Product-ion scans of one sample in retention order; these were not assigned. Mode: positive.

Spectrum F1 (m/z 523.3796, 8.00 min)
521.350 100
503.260 47
461.256 39
453.228 52
452.830 67
441.269 40
439.236 46
430.799 56
382.300 94
381.294 79
342.796 47
339.278 42
316.002 39
167.105 41

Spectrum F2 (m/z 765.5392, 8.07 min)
763.555 61
763.509 100
763.284 49
748.383 54
745.414 45
732.540 53
705.522 42
694.945 41
406.328 43
309.143 50
220.937 43
210.892 42
181.048 49
120.003 42

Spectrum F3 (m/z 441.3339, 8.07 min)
439.338 83
439.203 87
438.511 71
421.382 79
408.276 90
381.297 77
360.446 100
354.922 98
331.221 71
315.006 75
218.195 88
190.120 75
174.078 88
135.001 85

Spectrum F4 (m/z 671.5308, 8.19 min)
669.058 83
640.436 96
635.531 100
625.702 98
535.943 92
469.868 100
444.917 85
442.955 90
420.879 79
355.079 79
291.887 83
251.089 90
185.888 83
135.005 85

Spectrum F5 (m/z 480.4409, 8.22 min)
477.318 32
464.403 100
463.433 33
463.396 55
441.307 37
407.914 30
391.281 30
369.183 32
362.209 39
313.306 34
243.946 49
240.157 29
186.885 33
155.002 31

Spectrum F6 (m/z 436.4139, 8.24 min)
426.346 38
420.426 44
419.374 100
371.164 45
371.009 39
351.265 45
340.270 40
326.016 43
324.907 39
252.877 39
243.778 39
195.122 38
178.025 42
151.064 41

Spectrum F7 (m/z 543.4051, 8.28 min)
541.356 41
523.999 47
520.319 38
494.889 31
474.339 43
454.296 45
372.897 44
366.961 36
342.291 35
341.107 37
270.979 100
192.934 40
169.087 36
135.002 81

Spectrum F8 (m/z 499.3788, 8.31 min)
497.327 83
496.343 94
479.967 48
477.946 54
463.854 52
463.284 49
462.744 54
461.752 52
419.376 44
364.891 42
333.128 44
230.116 56
226.950 100
158.963 51

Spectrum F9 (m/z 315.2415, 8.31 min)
313.215 68
313.129 38
298.275 89
286.861 65
280.157 65
261.894 86
243.989 100
237.905 80
235.004 97
207.032 71
196.223 9
139.998 39

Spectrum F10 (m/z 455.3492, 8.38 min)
453.762 68
414.284 57
413.265 100
388.844 57
371.178 61
297.359 52
279.112 47
264.966 47
224.855 53
220.189 45
189.046 67
182.185 49
177.945 59
125.091 49

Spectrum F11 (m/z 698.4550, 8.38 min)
695.430 25
694.933 19
665.954 18
665.433 47
664.937 60
664.436 100
652.759 22
643.440 20
643.289 25
642.423 20
395.282 17
288.923 23
226.892 21
173.082 19

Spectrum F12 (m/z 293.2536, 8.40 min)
273.217 9
250.097 12
233.108 9
226.959 12
210.130 12
184.891 11
160.133 100
158.969 15
142.103 12
135.021 15
123.894 17
75.900 3

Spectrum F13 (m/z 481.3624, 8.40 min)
479.340 69
427.246 74
404.233 71
401.238 74
399.152 73
397.754 71
395.844 80
363.315 80
346.812 82
285.276 88
206.872 96
197.121 80
179.006 100
163.883 69

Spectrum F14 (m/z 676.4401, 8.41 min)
674.411 20
673.923 22
643.918 19
643.422 48
642.918 48
642.420 100
641.443 27
620.458 20
620.419 19
537.894 19
405.903 19
334.877 22
320.197 19
159.961 22

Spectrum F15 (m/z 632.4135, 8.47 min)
629.405 18
628.381 19
600.402 19
599.908 15
599.403 43
598.900 39
598.401 100
576.897 35
551.449 16
524.157 17
369.256 20
323.979 16
226.951 32
135.009 15

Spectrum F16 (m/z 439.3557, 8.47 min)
437.445 96
437.243 100
400.214 82
395.369 78
394.223 63
394.041 61
371.167 71
357.151 76
356.859 96
305.905 98
273.000 55
224.975 100
218.916 55
135.000 98

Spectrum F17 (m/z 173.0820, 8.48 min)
173.079 100
100.370 12
90.893 13

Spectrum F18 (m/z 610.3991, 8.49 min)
607.384 39
577.913 42
577.885 47
576.884 100
576.384 97
530.419 39
529.409 51
457.316 41
412.072 39
358.067 40
333.192 38
315.235 44
301.200 41
253.029 40

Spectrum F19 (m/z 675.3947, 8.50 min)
673.425 67
673.347 72
672.914 69
672.460 100
642.920 72
587.339 72
474.943 69
446.707 85
444.200 77
419.105 75
259.078 74
252.874 72
236.945 66
189.084 77

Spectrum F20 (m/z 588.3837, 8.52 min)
562.347 37
554.873 80
554.372 100
553.371 29
524.868 45
452.144 28
450.983 33
449.238 29
403.202 35
385.216 29
345.738 29
294.723 28
270.982 33
215.047 36

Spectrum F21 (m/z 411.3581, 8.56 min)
396.416 64
394.412 80
378.413 65
371.166 82
344.936 60
288.920 60
287.883 96
236.930 67
224.190 58
196.050 96
184.888 76
181.085 55
162.186 100
111.003 89

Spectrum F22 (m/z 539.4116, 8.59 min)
474.859 33
449.550 30
427.867 28
406.958 30
396.458 28
293.995 28
286.740 33
271.000 37
270.978 100
255.892 30
230.228 29
198.986 26
111.043 30
107.968 31

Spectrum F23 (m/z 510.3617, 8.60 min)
508.832 82
508.320 72
507.657 82
499.361 97
484.932 85
465.883 75
453.367 78
386.987 75
283.189 82
278.923 100
270.978 75
200.105 70
173.013 93
129.987 93

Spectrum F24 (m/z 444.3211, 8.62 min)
442.319 87
441.775 81
441.315 72
441.273 85
434.316 64
402.898 100
402.798 75
395.139 66
354.094 74
311.923 64
306.900 87
226.955 66
183.137 64
154.997 62

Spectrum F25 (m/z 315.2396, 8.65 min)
313.249 60
313.208 100
303.986 41
299.207 57
292.040 51
289.909 50
270.874 60
258.192 57
223.057 56
202.910 46
202.026 43
160.881 39
147.089 57
97.860 43

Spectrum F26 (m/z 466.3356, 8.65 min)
463.794 68
463.305 100
449.773 60
426.313 53
424.971 54
419.194 53
397.294 61
381.899 67
381.324 64
359.872 67
331.999 56
270.982 72
244.114 57
226.958 60

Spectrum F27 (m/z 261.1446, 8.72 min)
259.117 74
259.080 100
244.954 59
243.083 89
234.224 54
208.144 89
145.969 83
117.958 72
104.867 100

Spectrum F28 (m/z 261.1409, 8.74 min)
259.108 62
259.077 100
246.260 64
220.940 61
217.144 32
190.180 49
183.886 71

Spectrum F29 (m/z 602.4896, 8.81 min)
600.428 53
599.426 100
576.051 39
570.353 30
507.858 28
452.740 29
406.954 31
401.936 32
365.077 28
353.263 32
323.044 32
265.958 32
200.947 32
175.098 37

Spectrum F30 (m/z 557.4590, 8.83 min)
555.383 70
554.375 100
546.134 74
520.146 74
517.553 84
424.896 89
403.812 82
372.313 77
309.982 79
271.991 72
270.974 90
265.967 70
243.942 72
202.986 74

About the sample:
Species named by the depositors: Homo sapiens
Instrument: maXis
Preparation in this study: Moist swabs (50% ethanol), extracted in ethanol-water (1:1); reverse-phase C18 LC, ESI positive, Bruker maXis Impact MS/MS.
Data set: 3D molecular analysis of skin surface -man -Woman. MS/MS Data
